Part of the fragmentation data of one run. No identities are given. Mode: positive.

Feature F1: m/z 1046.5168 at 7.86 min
LARGE:
1046.5183
SMALL:
229.1553	245.1124	295.1617	392.2133	539.2846	583.3225	584.3168	653.3688	654.3782	849.4134	850.4283	917.4730	918.4839

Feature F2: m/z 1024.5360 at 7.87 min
LARGE:
245.1116	295.1648	373.1717	392.2178	511.2897	539.2855	540.2890	583.3242	652.3705	653.3724
MEDIUM:
355.1589	393.2190	584.3275	780.4318

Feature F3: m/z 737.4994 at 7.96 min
LARGE:
737.5022
MEDIUM:
245.1101
SMALL:
144.0829	183.1497	197.1284	211.1393	212.1078	215.1436	229.1536	244.1270	336.1590	388.1937	416.1961	480.1763

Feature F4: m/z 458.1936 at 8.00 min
LARGE:
229.1537
MEDIUM:
142.1207	154.0465	170.0573	183.1454	184.0723	185.0705	202.0530	213.0647	230.0508	230.1607	282.0861
SMALL:
181.0918	229.0785

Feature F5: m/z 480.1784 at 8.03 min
LARGE:
207.1101	367.0920	480.1771
MEDIUM:
132.0853	138.0540	172.1089	229.1539	235.1074	251.1664	270.0404	320.1601	323.1052	368.0942	477.2110

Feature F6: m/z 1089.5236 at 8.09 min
LARGE:
261.1214	376.1869	454.1954	455.1939	601.2643	602.2523	714.3477
MEDIUM:
233.1313	244.1269	245.1151	377.1893	489.2653	573.2647	715.3761

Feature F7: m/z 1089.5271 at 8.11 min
LARGE:
233.1260	261.1216	376.1859	377.1860	454.1888	601.2641	602.2614	714.3583
MEDIUM:
262.1278	378.1894	455.1963	489.2730	574.2545	715.3312

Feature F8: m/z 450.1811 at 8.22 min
LARGE:
130.0634	245.1070	321.1219
MEDIUM:
232.0980	246.1099	247.1157	257.1066	259.1211	275.1163	303.1080	322.1275
SMALL:
131.0677	176.1396	276.1201

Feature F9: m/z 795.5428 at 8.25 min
LARGE:
795.5441
MEDIUM:
229.1509	244.1282
SMALL:
187.1087	197.1267	201.1212	211.1437	230.1172	344.1805	398.0554	461.2034	507.1481	793.3358	793.5378

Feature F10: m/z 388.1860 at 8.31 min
LARGE:
183.0917	184.0751	229.0950
MEDIUM:
103.0515	130.0608	156.0833	185.0770	185.1057	211.0918	230.1028	231.1042
SMALL:
157.0772	188.0815	194.0607

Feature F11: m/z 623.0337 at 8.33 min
LARGE:
393.9705	477.9884	540.0057	558.0184	623.0350
MEDIUM:
186.1234	289.9438	331.9562	413.9750	415.9728	455.9883	457.9839	475.9919	541.0071

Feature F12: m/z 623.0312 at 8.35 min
LARGE:
393.9695	475.9914	477.9886	540.0046	558.0182	623.0299
MEDIUM:
284.1241	289.9419	331.9522	351.9577	413.9753	415.9731	455.9869	541.0092

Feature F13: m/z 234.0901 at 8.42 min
LARGE:
179.1066	206.0955	234.0915
MEDIUM:
128.0477	146.0271	146.0583	180.1069	207.0995	219.1340
SMALL:
193.0800	193.1277	205.0854	229.9765	232.1120

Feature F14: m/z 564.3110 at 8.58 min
LARGE:
245.1114	282.2758	299.3059	310.3115	342.1835	455.2641
MEDIUM:
120.0788	148.0641	229.1533	246.1136	281.2972	327.3347	427.2648	456.2729

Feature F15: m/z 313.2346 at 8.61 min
LARGE:
185.0700	213.0666	266.1284
MEDIUM:
167.0608	186.0713	194.0708	195.0560	214.0704	231.1238	248.1163	249.1146	267.1299	313.2358
SMALL:
116.0718

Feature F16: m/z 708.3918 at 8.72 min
LARGE:
244.1285
MEDIUM:
147.0757	229.1555	241.1562	245.1271	338.2037	366.2010	367.2013	451.2945
SMALL:
130.0475	169.1381	227.1022	269.1507	452.2951

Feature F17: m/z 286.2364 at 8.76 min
LARGE:
155.0196	171.0127
MEDIUM:
95.0833	110.0701	132.1018	137.0078	156.9933	172.0149	173.0062	173.1286	178.1295	223.1553	251.1453
SMALL:
157.0198

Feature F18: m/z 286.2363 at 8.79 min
LARGE:
155.0179	171.0122
MEDIUM:
121.0134	137.0063	153.0013	156.9951	172.0095	173.0095
SMALL:
118.9964	132.1017

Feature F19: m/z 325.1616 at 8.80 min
LARGE:
171.0132
MEDIUM:
121.0131	155.0181	172.0117	185.0688	213.0635	221.1005	237.0944	280.1437	303.1789
SMALL:
137.0077	153.0015	156.0205	189.0216

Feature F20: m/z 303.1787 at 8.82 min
LARGE:
171.0129
MEDIUM:
102.0541	104.0534	133.0292	137.0064	150.0589	153.0011	155.0177	172.0140	221.1041	230.0768	237.0940	238.0973	257.1964

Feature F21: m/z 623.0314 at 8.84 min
LARGE:
475.9952	477.9883	540.0056	558.0161	623.0305
MEDIUM:
287.9464	289.9420	331.9569	351.9625	393.9697	413.9759	415.9723	455.9873	541.0076

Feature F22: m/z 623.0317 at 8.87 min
LARGE:
477.9879	540.0042	558.0209	623.0334
MEDIUM:
329.9576	331.9524	351.9632	393.9701	413.9739	415.9705	455.9878	457.9833	475.9926	541.0076

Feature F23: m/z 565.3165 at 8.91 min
LARGE:
176.1408	245.1142	281.2921	282.2780	299.3027	310.3115
MEDIUM:
229.1549	283.2805	309.3260	327.3351	328.3321	342.1805	343.1772	455.2658

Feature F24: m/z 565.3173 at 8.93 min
LARGE:
176.1409	245.1114	281.2948	282.2775	283.2799	299.3031	310.3070	327.3357	342.1800
MEDIUM:
259.1071	311.3082	455.2640	456.2610	472.2921

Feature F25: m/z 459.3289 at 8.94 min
LARGE:
459.3296
MEDIUM:
154.1572	172.0796	183.1094	184.0966	185.1018	213.0803	220.1043	221.0944	254.1006	255.1591	298.1760	300.2032	301.1541

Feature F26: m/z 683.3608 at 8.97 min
LARGE:
215.1392	409.2433
MEDIUM:
118.0881	195.1121	209.1611	216.1394	229.1550	237.1588	245.1313	312.1874	384.2192	410.2410	441.2295	469.2290

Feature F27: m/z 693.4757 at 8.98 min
LARGE:
693.4772
SMALL:
155.0770	183.1478	186.0713	204.0864	229.1546	230.1121	244.1278	245.1124	253.1245	321.2444	327.2490	336.1606	368.1574

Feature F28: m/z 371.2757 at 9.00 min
LARGE:
166.0762	261.0671	369.1243
MEDIUM:
165.0716	167.0808	179.0839	180.0932	181.1006	196.0882	243.0577	256.1234	262.0714	279.0775	371.2751

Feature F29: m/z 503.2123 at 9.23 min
LARGE:
183.0912	184.0742	229.0961
MEDIUM:
130.0610	148.0588	188.0686	230.1001	255.1481	257.0895	265.1264
SMALL:
185.0788	199.1057	283.1470

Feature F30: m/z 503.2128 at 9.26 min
LARGE:
184.0737	229.0967
MEDIUM:
130.0625	183.0902	185.0793	188.0695	230.1015
SMALL:
199.1040	211.0834	257.0891

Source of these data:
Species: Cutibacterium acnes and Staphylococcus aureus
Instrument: maXis
Preparation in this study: Supernatant adsorbed on XAD16 resin (4 h shaking), eluted with methanol, freeze-dried, resuspended; UPLC C18 (Kinetex 50x2.1 mm), maXis Q-TOF, ESI positive.
Study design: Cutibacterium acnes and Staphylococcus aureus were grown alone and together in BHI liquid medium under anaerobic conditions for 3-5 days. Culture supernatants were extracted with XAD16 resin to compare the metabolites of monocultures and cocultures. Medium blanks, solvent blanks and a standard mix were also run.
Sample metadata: material: culture supernatant XAD16 extract; setting: anaerobic culture; strain: KPA171202 and JE2; medium: BHI liquid medium; treatment: coculture; method: C18 reversed phase, ESI positive, maXis Q-TOF
Data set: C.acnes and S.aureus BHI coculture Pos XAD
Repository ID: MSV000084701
